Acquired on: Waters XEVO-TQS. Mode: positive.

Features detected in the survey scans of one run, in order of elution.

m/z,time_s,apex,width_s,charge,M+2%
97.620,460,3.1e6,9,-,-
741.255,460,2.6e6,6,-,-
176.794,461,5.0e6,15,-,-
740.359,461,4.1e6,4,-,-
216.989,461,4.1e6,18,-,-
120.918,461,3.1e6,13,-,-
199.516,461,3.0e6,10,-,-
143.896,461,2.8e6,8,-,-
122.134,462,4.7e6,62,-,-
127.574,462,4.3e6,20,-,-
278.498,462,4.1e6,101,-,-
183.195,462,3.5e6,12,-,-
282.787,462,3.1e6,6,-,-
167.257,463,3.8e6,22,-,-
159.193,463,3.7e6,7,-,-
142.871,463,3.6e6,28,-,-
173.466,463,3.1e6,10,-,-
160.793,463,3.1e6,10,-,-
278.434,463,2.9e6,11,-,-
115.477,463,2.4e6,7,-,-
172.826,464,5.9e6,190,-,-
143.127,464,4.3e6,55,-,-
115.925,464,4.1e6,70,-,-
181.595,464,3.7e6,29,-,-
141.911,464,3.4e6,20,-,-
98.964,464,3.2e6,26,-,-
124.630,464,2.8e6,9,-,-
127.766,465,6.9e6,120,-,-
211.997,465,5.0e6,16,-,-
172.634,465,4.9e6,63,-,-
173.402,465,4.0e6,83,-,-
117.461,465,3.7e6,6,-,-
158.425,465,2.6e6,9,-,-
181.723,466,5.2e6,89,-,-
217.117,466,3.7e6,31,-,-
97.748,466,3.5e6,18,-,-
99.028,466,3.5e6,11,-,-
122.198,466,3.3e6,11,-,-
152.920,466,2.9e6,7,-,-
144.728,467,5.4e6,79,-,-
216.797,467,4.8e6,45,-,-
124.950,467,4.6e6,8,-,-
181.403,467,4.1e6,34,-,-
143.063,467,3.4e6,5,-,-
609.277,467,3.3e6,13,-,-
342.759,467,3.0e6,9,-,-
211.869,468,5.9e6,25,-,-
212.381,468,4.1e6,10,-,-
111.317,468,3.4e6,11,-,-
152.856,468,3.0e6,4,-,-
220.062,468,2.8e6,15,-,-
577.594,469,5.7e6,9,-,-
212.061,469,5.0e6,23,-,-
181.979,469,4.5e6,71,-,-
211.677,469,4.4e6,17,-,-
116.117,469,3.8e6,25,-,-
222.686,469,3.5e6,4,-,-
606.269,469,3.5e6,6,-,-
219.614,469,2.4e6,15,-,-
211.805,470,5.8e6,16,-,-
211.933,470,5.3e6,25,-,-
212.189,470,5.0e6,16,-,-
56.208,470,3.7e6,10,-,-
219.550,470,3.4e6,7,-,-
153.048,470,3.2e6,7,-,-
141.079,470,2.6e6,6,-,-
212.125,471,5.4e6,14,-,-
212.317,471,4.5e6,11,-,-
212.253,471,4.4e6,20,-,-
211.741,471,4.3e6,22,-,-
115.861,471,4.0e6,100,-,-
222.814,471,3.8e6,5,-,-
157.337,472,5.4e6,13,-,-
181.915,472,4.5e6,56,-,-
222.878,472,4.0e6,19,-,-
198.492,472,3.0e6,5,-,-
454.640,473,5.3e6,7,-,-
474.546,473,4.7e6,9,-,-
475.634,473,4.2e6,7,-,-
223.070,473,3.7e6,17,-,-
475.442,474,6.4e6,9,-,-
452.464,474,5.5e6,8,-,-
165.529,474,5.1e6,109,-,-
158.233,474,4.7e6,24,-,-
454.576,474,4.5e6,7,-,-
199.260,474,4.3e6,27,-,-
115.989,474,4.3e6,88,-,-
475.954,474,3.6e6,6,-,-
140.887,474,3.3e6,6,-,-
182.555,474,3.1e6,10,-,-
454.512,475,6.8e6,8,-,-
223.006,475,5.7e6,23,-,-
316.837,475,5.5e6,8,-,-
316.901,475,5.2e6,9,-,-
222.750,475,4.9e6,18,-,-
222.942,475,4.8e6,23,-,-
123.542,475,3.9e6,28,-,-
158.425,475,3.7e6,12,-,-
475.698,475,2.9e6,10,-,-
316.581,476,6.3e6,7,-,-
316.709,476,5.8e6,10,-,-
316.965,476,5.8e6,5,-,-
316.645,476,5.4e6,9,-,-
222.558,476,4.4e6,10,-,-
315.429,476,4.4e6,7,-,-
316.773,476,3.9e6,5,-,-
222.622,476,3.7e6,8,-,-
317.157,477,6.6e6,10,-,-
159.001,477,5.2e6,44,-,-
166.233,477,4.8e6,44,-,-
123.798,477,4.7e6,42,-,-
110.549,477,4.0e6,7,-,-
121.942,477,4.0e6,58,-,-
120.918,477,3.5e6,22,-,-
121.046,477,3.2e6,17,-,-
622.590,478,6.9e6,4,-,-
622.654,478,5.7e6,4,-,-
622.526,478,5.5e6,4,-,-
622.718,478,4.9e6,7,-,-
222.814,478,4.4e6,11,-,-
475.570,478,4.0e6,10,-,-
159.065,478,3.7e6,14,-,-
156.312,478,3.6e6,7,-,-
223.198,478,3.4e6,9,-,-
115.925,478,3.2e6,7,-,-
120.790,478,3.1e6,7,-,-
142.871,478,3.1e6,7,-,-
142.487,478,2.7e6,7,-,-
176.666,479,5.0e6,120,-,-
158.489,479,4.3e6,8,-,-
223.134,480,5.0e6,15,-,-
177.178,480,4.7e6,28,-,-
216.989,480,3.5e6,10,-,-
183.515,480,3.3e6,6,-,-
150.424,481,4.6e6,45,-,-
152.920,481,3.6e6,8,-,-
98.132,481,3.6e6,5,-,-
219.998,481,3.5e6,9,-,-
144.408,481,3.1e6,8,-,-
97.940,481,2.8e6,5,-,-
166.809,482,5.5e6,152,-,-
138.455,482,4.0e6,22,-,-
216.861,482,3.7e6,9,-,-
166.297,482,3.2e6,7,-,-
59.409,483,3.8e6,6,-,-
140.375,484,5.9e6,17,-,-
143.127,484,3.1e6,5,-,-
152.856,484,3.1e6,9,-,-
111.125,485,4.1e6,8,-,-
159.129,485,3.9e6,59,-,-
140.951,485,3.0e6,11,-,-
666.817,486,6.4e6,4,-,-
199.900,486,3.6e6,19,-,-
98.900,486,3.2e6,11,-,-
142.615,486,2.7e6,7,-,-
173.402,486,2.7e6,11,-,-
666.753,487,7.0e6,4,-,-
666.625,487,6.8e6,5,-,-
180.314,487,5.4e6,137,-,-
198.620,487,5.3e6,86,-,-
666.881,487,5.1e6,6,-,-
128.214,487,4.8e6,22,-,-
181.723,487,4.6e6,12,-,-
667.009,487,4.3e6,4,-,-
97.876,487,4.1e6,12,-,-
327.078,487,3.6e6,10,-,-
182.555,487,2.9e6,11,-,-
225.502,488,6.8e6,5,-,-
226.462,488,5.8e6,9,-,-
227.358,488,4.8e6,9,-,-
144.536,488,4.5e6,54,-,-
243.872,488,4.1e6,5,-,-
342.695,488,3.8e6,20,-,-
166.489,488,3.4e6,13,-,-
216.925,489,5.2e6,95,-,-
197.916,489,4.3e6,7,-,-
182.491,489,3.8e6,17,-,-
127.574,489,3.8e6,11,-,-
167.257,489,3.2e6,15,-,-
158.297,489,3.2e6,11,-,-
227.422,489,3.0e6,17,-,-
200.092,489,3.0e6,12,-,-
142.551,489,3.0e6,6,-,-
326.822,489,2.9e6,7,-,-
127.638,490,5.0e6,18,-,-
98.644,490,3.6e6,15,-,-
120.854,490,3.5e6,12,-,-
124.118,490,3.4e6,13,-,-
280.930,490,3.2e6,10,-,-
160.985,490,3.1e6,5,-,-
145.112,491,4.4e6,122,-,-
183.195,491,4.3e6,22,-,-
166.233,491,4.2e6,14,-,-
55.696,491,4.0e6,84,-,-
609.917,491,3.0e6,8,-,-
177.818,491,2.6e6,8,-,-
167.129,492,5.1e6,148,-,-
176.538,492,3.9e6,33,-,-
98.964,492,3.8e6,23,-,-
343.336,492,3.5e6,9,-,-
97.748,492,3.3e6,5,-,-
199.836,492,3.0e6,9,-,-
181.531,492,2.6e6,9,-,-
144.472,493,4.7e6,92,-,-
55.760,493,4.6e6,133,-,-
182.683,493,4.3e6,140,-,-
217.053,493,3.5e6,10,-,-
121.942,493,3.4e6,11,-,-
121.110,493,3.3e6,9,-,-
710.149,494,7.1e6,5,-,-
709.701,494,7.0e6,7,-,-
709.829,494,6.8e6,5,-,-
144.728,494,5.2e6,45,-,-
142.679,494,4.5e6,10,-,-
184.283,494,4.0e6,11,-,-
142.743,494,3.7e6,10,-,-
98.708,494,3.5e6,24,-,-
118.357,494,3.4e6,10,-,-
157.337,494,3.3e6,13,-,-
166.425,494,2.9e6,6,-,-
709.765,495,6.6e6,7,-,-
710.341,495,6.5e6,4,-,-
710.405,495,6.2e6,6,-,-
709.637,495,5.2e6,4,-,-
710.789,495,4.8e6,4,-,-
710.661,495,4.7e6,4,-,-
710.597,495,4.5e6,4,-,-
110.613,495,4.0e6,17,-,-
342.951,495,3.8e6,40,-,-
173.338,495,3.7e6,13,-,-
326.886,495,3.2e6,10,-,-
710.725,495,3.2e6,5,-,-
115.541,495,3.1e6,6,-,-
115.925,496,4.3e6,21,-,-
123.798,496,4.1e6,17,-,-
142.807,496,3.5e6,7,-,-
328.614,496,3.4e6,11,-,-
606.461,496,3.1e6,8,-,-
282.787,496,3.1e6,8,-,-
183.003,497,5.2e6,135,-,-
123.606,497,3.5e6,26,-,-
182.235,497,3.4e6,13,-,-
97.684,497,3.2e6,10,-,-
181.659,498,4.8e6,51,-,-
98.772,498,3.4e6,12,-,-
199.644,498,3.3e6,15,-,-
128.278,499,4.1e6,22,-,-
182.427,499,3.7e6,12,-,-
140.951,499,3.5e6,12,-,-
99.092,500,4.1e6,7,-,-
343.271,500,3.7e6,10,-,-
326.694,500,3.6e6,9,-,-
156.312,500,3.6e6,21,-,-
98.004,500,3.4e6,47,-,-
216.861,500,3.2e6,25,-,-
98.132,500,3.0e6,10,-,-
182.171,501,5.4e6,119,-,-
181.723,501,4.3e6,28,-,-
644.800,501,4.1e6,9,-,-
111.125,501,3.8e6,12,-,-
140.375,501,3.5e6,7,-,-
296.996,501,3.2e6,9,-,-
281.122,501,3.2e6,8,-,-
610.365,501,3.0e6,9,-,-
111.061,502,6.7e6,35,-,-
116.053,502,4.1e6,20,-,-
300.004,502,3.9e6,9,-,-
610.237,502,3.8e6,11,-,-
116.181,502,3.7e6,18,-,-
121.750,502,3.6e6,9,-,-
216.989,502,3.4e6,12,-,-
138.455,502,3.4e6,17,-,-
296.932,502,3.2e6,14,-,-
198.428,502,3.0e6,5,-,-
158.233,502,2.8e6,9,-,-
121.174,503,4.4e6,12,-,-
124.118,503,4.2e6,14,-,-
300.132,503,4.2e6,8,-,-
122.070,503,4.2e6,100,-,-
55.632,503,4.1e6,20,-,-
300.068,503,3.8e6,6,-,-
152.856,503,3.0e6,8,-,-
219.806,504,3.9e6,9,-,-
645.120,504,3.8e6,10,-,-
644.992,504,3.5e6,11,-,-
121.110,504,3.4e6,12,-,-
140.887,504,3.2e6,12,-,-
99.028,504,2.9e6,11,-,-
120.918,505,4.9e6,14,-,-
56.208,505,4.4e6,27,-,-
110.741,505,4.0e6,10,-,-
645.248,505,4.0e6,9,-,-
97.748,505,3.8e6,6,-,-
98.900,505,3.2e6,15,-,-
166.553,506,4.1e6,34,-,-
142.935,506,3.9e6,25,-,-
326.886,506,3.7e6,8,-,-
253.024,506,3.5e6,8,-,-
140.759,506,3.3e6,10,-,-
98.708,506,2.9e6,8,-,-
188.955,506,2.9e6,5,-,-
130.390,507,6.3e6,23,-,-
55.824,507,5.0e6,143,-,-
115.669,507,3.4e6,6,-,-
199.900,507,3.1e6,8,-,-
177.306,508,4.9e6,10,-,-
98.836,508,4.6e6,32,-,-
253.088,508,4.0e6,16,-,-
414.701,508,3.6e6,7,-,-
115.541,508,3.3e6,10,-,-
343.207,509,4.5e6,19,-,-
152.984,509,3.6e6,13,-,-
199.964,509,3.2e6,8,-,-
345.128,510,4.9e6,12,-,-
280.674,510,4.7e6,18,-,-
328.998,510,4.5e6,36,-,-
345.256,510,4.2e6,12,-,-
199.260,510,3.9e6,6,-,-
329.062,510,3.9e6,40,-,-
226.526,510,3.5e6,8,-,-
216.733,510,3.3e6,9,-,-
188.891,510,3.0e6,4,-,-
130.454,511,5.7e6,18,-,-
343.079,511,5.6e6,63,-,-
110.677,511,4.0e6,8,-,-
121.814,511,3.9e6,17,-,-
176.986,512,6.0e6,123,-,-
123.798,512,4.2e6,13,-,-
157.401,512,3.7e6,25,-,-
97.876,512,3.7e6,14,-,-
330.790,512,3.3e6,10,-,-
121.942,512,3.2e6,11,-,-
343.143,513,4.8e6,32,-,-
329.126,513,4.8e6,23,-,-
159.129,513,3.8e6,8,-,-
326.566,513,3.5e6,8,-,-
342.631,513,3.5e6,19,-,-
220.126,513,3.3e6,10,-,-
145.048,514,5.1e6,56,-,-
328.934,514,4.9e6,36,-,-
181.403,514,4.2e6,19,-,-
329.190,514,3.9e6,6,-,-
182.235,514,3.8e6,10,-,-
199.708,514,3.7e6,10,-,-
331.174,514,3.0e6,5,-,-
144.920,515,6.7e6,64,-,-
644.736,515,5.6e6,16,-,-
144.792,515,4.5e6,95,-,-
142.743,515,4.0e6,13,-,-
331.047,515,4.0e6,9,-,-
327.142,515,3.8e6,22,-,-
328.614,515,3.8e6,10,-,-
173.274,516,5.8e6,98,-,-
59.345,516,5.3e6,101,-,-
281.315,516,5.2e6,18,-,-
150.424,516,5.1e6,37,-,-
176.538,516,4.9e6,28,-,-
144.984,516,4.8e6,145,-,-
181.659,516,4.7e6,7,-,-
271.010,516,4.3e6,9,-,-
183.515,516,4.2e6,7,-,-
328.678,516,4.1e6,31,-,-
330.854,516,4.1e6,6,-,-
330.982,516,3.8e6,5,-,-
330.727,516,3.1e6,5,-,-
181.787,517,5.3e6,81,-,-
120.982,517,5.1e6,45,-,-
344.808,517,4.7e6,27,-,-
110.933,517,4.5e6,19,-,-
342.823,517,4.4e6,46,-,-
110.741,517,3.7e6,8,-,-
342.887,518,4.6e6,59,-,-
165.465,518,4.2e6,18,-,-
280.610,518,4.1e6,11,-,-
128.278,518,4.1e6,13,-,-
142.871,518,3.6e6,28,-,-
184.283,518,3.6e6,12,-,-
326.630,518,3.5e6,15,-,-
282.851,518,3.3e6,10,-,-
111.189,519,5.9e6,15,-,-
173.018,519,5.3e6,164,-,-
181.915,519,5.0e6,36,-,-
326.758,519,4.7e6,11,-,-
326.950,519,4.6e6,37,-,-
128.150,519,4.4e6,10,-,-
344.744,519,3.9e6,4,-,-
159.001,520,4.3e6,8,-,-
172.698,520,4.1e6,16,-,-
55.632,521,4.5e6,4,-,-
345.000,521,4.4e6,29,-,-
472.818,521,4.1e6,18,-,-
173.146,522,5.5e6,157,-,-
343.015,522,5.1e6,46,-,-
342.951,522,4.8e6,38,-,-
183.131,522,4.1e6,29,-,-
177.242,523,6.1e6,92,-,-
184.219,523,5.1e6,18,-,-
183.067,523,4.5e6,27,-,-
328.742,523,4.4e6,32,-,-
328.870,523,4.4e6,40,-,-
